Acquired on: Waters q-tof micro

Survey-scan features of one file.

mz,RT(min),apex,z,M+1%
915.574,4.04,1.9e3,-,-
795.511,4.04,1.5e3,-,-
922.558,4.04,4.8e3,-,-
714.509,4.05,9.2e3,-,-
787.545,4.05,2.1e3,-,-
930.608,4.05,8.8e3,1,61
890.637,4.05,2.4e3,-,-
734.512,4.05,1.8e3,-,-
915.608,4.05,1.8e3,-,-
878.575,4.05,4.3e3,-,-
786.592,4.05,2.5e3,1,53
767.594,4.05,2.1e3,-,-
907.599,4.05,1.7e3,-,-
833.053,4.05,1.5e3,-,-
768.493,4.06,4.3e3,1,39
923.560,4.06,2.9e3,1,36
676.514,4.06,2.7e3,-,-
589.520,4.06,2.3e3,-,-
861.552,4.06,1.0e4,1,50
743.571,4.06,2.0e3,-,-
1181.767,4.06,1.8e3,-,-
928.580,4.06,1.7e3,-,-
882.588,4.06,1.6e3,-,-
788.576,4.06,1.6e3,-,-
734.571,4.06,1.4e3,-,-
786.533,4.06,4.5e3,-,-
686.557,4.06,4.5e3,1,33
772.517,4.06,2.5e3,-,-
879.576,4.06,1.9e3,-,-
803.616,4.06,1.6e3,-,-
161.132,4.06,1.5e3,-,-
875.569,4.06,1.4e3,-,-
922.552,4.07,3.9e3,-,-
668.544,4.07,3.9e3,1,50
817.565,4.07,2.8e3,-,-
339.288,4.07,1.9e3,1,26
762.517,4.07,1.8e3,-,-
866.636,4.07,1.4e3,-,-
556.530,4.07,5.4e3,1,35
872.545,4.07,4.4e3,-,-
